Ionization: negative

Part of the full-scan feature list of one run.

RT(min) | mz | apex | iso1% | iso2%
17.73 | 900.648 | 2.6e1 | - | -
17.73 | 1337.960 | 2.4e1 | - | -
17.74 | 1161.867 | 4.9e1 | - | -
17.74 | 1108.852 | 4.4e1 | - | -
17.74 | 1338.004 | 3.1e1 | - | -
17.74 | 1199.897 | 2.7e1 | - | -
17.74 | 995.807 | 2.3e1 | - | -
17.75 | 1090.816 | 5.4e1 | - | -
17.75 | 1066.739 | 5.0e1 | - | -
17.75 | 807.624 | 3.8e1 | - | -
17.75 | 1055.732 | 3.0e1 | - | -
17.75 | 873.657 | 3.0e1 | - | -
17.75 | 919.697 | 2.9e1 | - | -
17.75 | 703.501 | 2.4e1 | - | -
17.75 | 1269.914 | 2.3e1 | - | -
17.76 | 813.400 | 5.5e1 | - | -
17.76 | 1093.832 | 2.4e1 | - | -
17.77 | 1148.848 | 5.7e1 | 87 | -
17.77 | 1136.851 | 4.7e1 | - | -
17.77 | 1007.774 | 3.3e1 | - | -
17.77 | 986.804 | 2.9e1 | - | -
17.77 | 1156.845 | 2.0e1 | - | -
17.77 | 1305.889 | 1.3e1 | - | -
17.78 | 1103.831 | 5.5e1 | - | -
17.78 | 871.656 | 4.9e1 | - | -
17.78 | 1129.840 | 3.9e1 | - | -
17.78 | 1268.900 | 3.2e1 | - | -
17.78 | 1282.919 | 3.2e1 | - | -
17.78 | 1146.842 | 3.0e1 | - | -
17.78 | 1309.935 | 2.7e1 | - | -
17.78 | 964.758 | 2.2e1 | - | -
17.78 | 485.281 | 5.1e1 | 46 | -
17.78 | 1225.876 | 3.6e1 | - | -
17.81 | 144.925 | 5.8e1 | - | -
17.84 | 115.922 | 5.4e1 | - | -
17.84 | 103.921 | 4.9e1 | - | -
17.87 | 170.872 | 5.6e1 | - | -
17.87 | 252.830 | 4.5e1 | - | -
17.87 | 138.908 | 4.0e1 | - | -
17.87 | 168.840 | 3.9e1 | - | -
17.89 | 289.795 | 4.3e1 | - | -
17.89 | 207.838 | 5.3e1 | - | -
17.89 | 159.864 | 4.8e1 | - | -
17.89 | 410.758 | 3.7e1 | - | -
17.89 | 124.892 | 3.2e1 | - | -
17.89 | 387.784 | 2.7e1 | - | -
17.90 | 531.687 | 5.2e1 | - | -
17.90 | 771.544 | 4.7e1 | - | -
17.90 | 123.903 | 3.6e1 | - | -
17.90 | 208.838 | 3.5e1 | - | -
17.90 | 441.690 | 3.1e1 | - | -
17.91 | 646.630 | 5.0e1 | - | -
17.91 | 324.766 | 3.6e1 | - | -
17.91 | 117.931 | 3.4e1 | - | -
17.91 | 733.541 | 1.9e1 | - | -
17.92 | 566.700 | 4.7e1 | - | -
17.92 | 529.703 | 3.4e1 | - | -
17.92 | 825.507 | 3.2e1 | - | -
17.92 | 758.559 | 2.3e1 | - | -
17.92 | 303.805 | 2.2e1 | - | -
17.92 | 637.640 | 2.0e1 | - | -
17.92 | 352.761 | 1.8e1 | - | -
17.93 | 697.602 | 5.7e1 | - | -
17.93 | 706.609 | 4.5e1 | - | -
17.93 | 515.680 | 4.3e1 | - | -
17.93 | 112.987 | 3.2e1 | - | -
17.93 | 905.470 | 2.5e1 | - | -
17.94 | 800.553 | 4.9e1 | - | -
17.94 | 539.704 | 4.8e1 | - | -
17.94 | 625.657 | 3.6e1 | - | -
17.94 | 730.550 | 2.8e1 | - | -
17.94 | 810.531 | 2.8e1 | - | -
17.94 | 230.873 | 2.5e1 | - | -
17.94 | 746.575 | 2.3e1 | - | -
17.94 | 699.629 | 5.7e1 | - | -
17.94 | 683.621 | 5.5e1 | - | -
17.94 | 379.785 | 5.4e1 | - | -
17.94 | 640.639 | 4.5e1 | - | -
17.94 | 765.550 | 3.3e1 | - | -
17.94 | 335.798 | 3.1e1 | - | -
17.94 | 376.794 | 3.0e1 | - | -
17.94 | 772.556 | 2.6e1 | - | -
17.94 | 186.884 | 2.2e1 | - | -
17.94 | 816.560 | 2.1e1 | - | -
17.94 | 118.944 | 2.1e1 | - | -
17.94 | 114.949 | 2.0e1 | - | -
17.95 | 508.707 | 4.3e1 | - | -
17.95 | 435.722 | 4.3e1 | - | -
17.95 | 363.786 | 4.1e1 | - | -
17.95 | 572.693 | 4.0e1 | - | -
17.95 | 261.869 | 3.3e1 | - | -
17.95 | 305.855 | 3.3e1 | - | -
17.95 | 319.804 | 3.0e1 | - | -
17.95 | 493.716 | 2.8e1 | - | -
17.95 | 674.611 | 2.0e1 | - | -
17.95 | 291.796 | 1.8e1 | - | -
17.96 | 759.562 | 5.3e1 | - | -
17.96 | 421.797 | 4.9e1 | - | -
17.96 | 347.795 | 4.6e1 | - | -
17.96 | 332.800 | 4.5e1 | - | -
17.96 | 290.798 | 3.9e1 | - | -
17.96 | 326.829 | 3.2e1 | - | -
17.96 | 482.792 | 2.4e1 | - | -
17.96 | 704.604 | 2.1e1 | - | -
17.97 | 480.708 | 5.0e1 | - | -
17.97 | 757.577 | 4.7e1 | - | -
17.97 | 685.632 | 4.2e1 | - | -
17.97 | 467.764 | 3.9e1 | - | -
17.97 | 580.668 | 3.5e1 | - | -
17.97 | 527.690 | 3.1e1 | - | -
17.97 | 455.772 | 2.7e1 | - | -
17.97 | 436.725 | 2.6e1 | - | -
17.97 | 303.864 | 2.6e1 | - | -
17.97 | 567.709 | 2.1e1 | - | -
17.97 | 433.719 | 2.0e1 | - | -
17.98 | 638.647 | 5.8e1 | - | -
17.98 | 804.559 | 5.0e1 | - | -
17.98 | 497.722 | 3.4e1 | - | -
17.98 | 494.719 | 3.3e1 | - | -
17.98 | 771.582 | 3.3e1 | - | -
17.98 | 260.864 | 2.8e1 | - | -
17.98 | 171.876 | 2.5e1 | - | -
17.98 | 691.617 | 2.3e1 | - | -
17.98 | 101.943 | 2.1e1 | - | -
17.98 | 138.908 | 1.9e1 | - | -
17.99 | 496.717 | 5.7e1 | - | -
17.99 | 613.688 | 5.5e1 | - | -
17.99 | 703.624 | 4.6e1 | 59 | -
17.99 | 652.630 | 3.9e1 | - | -
17.99 | 693.582 | 3.8e1 | - | -
17.99 | 542.711 | 3.5e1 | - | -
17.99 | 571.709 | 3.5e1 | - | -
17.99 | 786.549 | 3.2e1 | - | -
17.99 | 558.672 | 3.2e1 | - | -
17.99 | 756.587 | 3.0e1 | - | -
17.99 | 843.503 | 2.9e1 | - | -
17.99 | 831.522 | 2.7e1 | - | -
17.99 | 607.645 | 2.2e1 | - | -
17.99 | 245.803 | 2.1e1 | - | -
17.99 | 747.559 | 2.1e1 | - | -
17.99 | 803.565 | 1.4e1 | - | -
18.00 | 129.885 | 3.5e1 | - | -
18.00 | 289.800 | 1.9e1 | - | -
18.00 | 934.508 | 1.7e1 | - | -
18.00 | 682.579 | 1.6e1 | - | -
18.00 | 901.517 | 1.6e1 | - | -
18.00 | 235.930 | 1.4e1 | - | -
18.00 | 659.643 | 2.4e1 | - | -
18.00 | 534.719 | 2.2e1 | - | -
18.00 | 130.892 | 1.9e1 | - | -
18.01 | 492.721 | 4.8e1 | - | -
18.01 | 699.617 | 3.6e1 | - | -
18.01 | 330.805 | 1.6e1 | - | -
18.02 | 305.859 | 3.1e1 | - | -
18.02 | 612.668 | 1.5e1 | - | -
18.03 | 644.641 | 3.1e1 | - | -
18.03 | 219.873 | 3.0e1 | - | -
18.03 | 421.792 | 3.0e1 | - | -
18.03 | 117.937 | 2.9e1 | - | -
18.03 | 291.812 | 2.0e1 | - | -
18.03 | 583.691 | 1.7e1 | - | -
18.04 | 572.698 | 3.5e1 | - | -
18.04 | 860.512 | 2.3e1 | - | -
18.04 | 456.753 | 2.3e1 | - | -
18.04 | 862.501 | 1.8e1 | - | -
18.04 | 448.738 | 1.2e1 | - | -
18.05 | 556.680 | 2.0e1 | - | -
18.05 | 558.684 | 1.9e1 | - | -
18.05 | 554.709 | 4.9e1 | - | -
18.05 | 685.636 | 2.9e1 | - | -
18.05 | 761.627 | 2.7e1 | - | -
18.05 | 584.685 | 2.4e1 | - | -
18.05 | 346.792 | 1.9e1 | - | -
18.05 | 105.936 | 1.5e1 | - | -
18.06 | 571.707 | 2.8e1 | - | -
18.06 | 190.876 | 2.6e1 | - | -
18.06 | 495.696 | 1.5e1 | - | -
18.06 | 567.706 | 1.3e1 | - | -
18.07 | 615.708 | 5.3e1 | - | -
18.07 | 290.793 | 3.0e1 | - | -
18.07 | 527.706 | 2.4e1 | - | -
18.07 | 505.710 | 1.3e1 | - | -
18.07 | 332.774 | 1.2e1 | - | -
18.08 | 521.721 | 2.4e1 | - | -
18.08 | 785.539 | 7.1e0 | - | -
18.09 | 537.719 | 3.9e1 | - | -
18.09 | 252.846 | 9.2e0 | - | -
18.10 | 137.010 | 5.3e1 | - | -
18.10 | 467.758 | 2.7e1 | - | -
18.10 | 375.798 | 2.0e1 | - | -
18.10 | 186.883 | 1.5e1 | - | -
18.10 | 451.702 | 1.4e1 | - | -
18.11 | 380.793 | 1.9e1 | - | -
18.11 | 535.707 | 1.7e1 | - | -
18.11 | 162.934 | 1.6e1 | - | -
18.11 | 640.625 | 1.6e1 | - | -
18.11 | 641.629 | 1.4e1 | - | -
18.11 | 134.989 | 1.0e1 | - | -
18.11 | 778.537 | 7.1e0 | - | -
18.11 | 615.695 | 4.7e1 | - | -
